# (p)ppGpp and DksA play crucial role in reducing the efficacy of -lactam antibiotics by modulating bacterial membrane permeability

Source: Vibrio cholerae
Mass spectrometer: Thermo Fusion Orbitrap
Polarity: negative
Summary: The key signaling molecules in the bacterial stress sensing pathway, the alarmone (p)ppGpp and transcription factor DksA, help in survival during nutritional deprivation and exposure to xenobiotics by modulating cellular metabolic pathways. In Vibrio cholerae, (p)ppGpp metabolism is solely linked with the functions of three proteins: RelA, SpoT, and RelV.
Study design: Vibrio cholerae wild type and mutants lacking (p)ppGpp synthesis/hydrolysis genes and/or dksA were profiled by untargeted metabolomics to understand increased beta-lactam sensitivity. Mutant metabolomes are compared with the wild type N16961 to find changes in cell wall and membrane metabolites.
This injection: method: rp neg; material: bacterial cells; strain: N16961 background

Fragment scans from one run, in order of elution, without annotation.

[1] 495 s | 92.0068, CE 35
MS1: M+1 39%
52.9000 100
56.9960 100
63.2472 88

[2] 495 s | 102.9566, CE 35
77.0060 90
85.0829 90
95.0981 100

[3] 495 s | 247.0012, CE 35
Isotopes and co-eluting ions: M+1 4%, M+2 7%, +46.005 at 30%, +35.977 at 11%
57.0645 18
61.0906 15
61.9850 16
68.9953 51
75.0082 16
92.9954 100
94.9945 63
119.0795 17
123.1388 17
176.9972 99

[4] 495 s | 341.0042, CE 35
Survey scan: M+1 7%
61.9880 16
61.9922 5
146.9655 10
149.9740 7
166.9918 6
186.9982 6
196.0139 5
216.9891 100
236.9955 59
237.9979 5
257.0017 17

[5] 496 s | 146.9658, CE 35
61.9881 100

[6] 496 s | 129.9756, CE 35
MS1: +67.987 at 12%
61.9881 100

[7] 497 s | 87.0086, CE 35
50.7531 59
55.1532 66
56.8479 63
61.4318 61
69.3140 59
70.3719 60
79.7547 61
87.0083 100

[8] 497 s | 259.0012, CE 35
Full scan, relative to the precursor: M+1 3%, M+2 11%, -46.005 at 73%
56.9431 10
58.9082 11
58.9586 24
61.9879 23
71.9018 12
102.9484 100
111.9218 11
146.9384 68
154.9923 100
167.1340 11
174.9986 58
195.0047 13

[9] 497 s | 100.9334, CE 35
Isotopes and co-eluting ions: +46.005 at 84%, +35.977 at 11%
64.1634 84
70.3874 82
71.7528 100
95.0079 85

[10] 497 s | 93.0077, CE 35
64.2743 100

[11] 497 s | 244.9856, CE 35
61.9880 17
68.9954 20
124.9694 12
149.9789 15
149.9983 14
150.0046 15
160.0031 12
180.9890 100
194.1212 13
204.9894 49

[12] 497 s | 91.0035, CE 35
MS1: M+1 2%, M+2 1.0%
50.2860 90
51.3069 87
58.5871 87
67.9014 96
69.8123 88
73.7149 89
74.8060 100
86.8353 88
87.9218 95

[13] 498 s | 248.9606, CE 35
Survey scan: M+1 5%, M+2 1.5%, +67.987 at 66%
92.9196 10
112.9854 100
116.9953 7
136.9095 5

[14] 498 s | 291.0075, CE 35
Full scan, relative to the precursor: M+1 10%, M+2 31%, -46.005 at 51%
61.9880 10
66.9283 5
81.0858 5
86.0527 6
92.9955 8
116.9956 30
166.9923 61
186.9986 100
207.0048 28
210.9830 7
227.0103 8
265.2813 6

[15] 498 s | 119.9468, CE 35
57.0249 4
61.9881 100
64.2063 4
101.8227 4
104.4886 4

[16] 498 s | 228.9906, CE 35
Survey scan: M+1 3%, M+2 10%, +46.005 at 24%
57.0789 8
59.9068 8
68.9954 30
92.9277 17
92.9955 100
112.9852 57
142.9920 21
208.9843 24

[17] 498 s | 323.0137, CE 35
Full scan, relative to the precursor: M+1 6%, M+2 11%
61.9881 60
70.0802 12
75.8840 9
86.9079 13
99.9279 10
102.9565 11
112.1077 9
119.9468 44
134.1023 10
136.0065 10
152.8363 10
163.8873 10
168.8547 10
178.9923 100
192.9895 12
198.9985 81
219.0049 53
239.0108 20
255.1776 10
313.8631 11

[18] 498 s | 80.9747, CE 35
50.4762 100
58.8037 83
67.4972 92

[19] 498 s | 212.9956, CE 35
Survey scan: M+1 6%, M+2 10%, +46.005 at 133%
71.0076 24
137.1716 25
149.1262 29
192.9889 100

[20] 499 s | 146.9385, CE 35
61.9881 100

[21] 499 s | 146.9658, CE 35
61.9881 100

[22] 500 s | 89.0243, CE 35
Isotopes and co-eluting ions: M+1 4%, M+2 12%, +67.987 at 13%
52.0160 16
56.9471 18
63.9152 16
89.0241 100

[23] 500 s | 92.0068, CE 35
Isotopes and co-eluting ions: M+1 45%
70.6914 71
89.0173 71
89.0727 100

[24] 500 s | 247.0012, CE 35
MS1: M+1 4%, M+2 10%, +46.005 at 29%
68.9955 48
92.9955 100
94.9947 27
112.9851 39
113.0017 52
136.8834 9
153.8982 8
176.9978 78
230.7444 9

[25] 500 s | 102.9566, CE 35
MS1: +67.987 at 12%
71.9819 100

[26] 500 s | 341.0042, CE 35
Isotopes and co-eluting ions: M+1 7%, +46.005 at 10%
61.9879 16
70.0145 5
146.9658 6
166.9927 6
216.9892 100
236.0045 5
236.9957 61
257.0018 13
260.9793 6
300.9908 5
328.9568 5
339.2551 5

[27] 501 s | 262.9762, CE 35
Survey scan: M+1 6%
68.0064 38
68.0548 31
96.1256 31
115.9572 38
218.9861 100

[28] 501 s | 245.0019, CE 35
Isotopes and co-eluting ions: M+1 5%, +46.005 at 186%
60.9282 12
61.9880 29
68.9953 17
138.8845 15
149.9473 12
149.9971 16
150.0040 17
150.0188 14
180.9889 96
200.8865 17
204.9891 100
209.0790 38

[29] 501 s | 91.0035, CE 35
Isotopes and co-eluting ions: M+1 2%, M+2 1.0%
66.6818 89
73.4733 88
79.7379 100

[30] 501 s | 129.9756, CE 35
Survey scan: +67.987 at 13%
61.9881 100
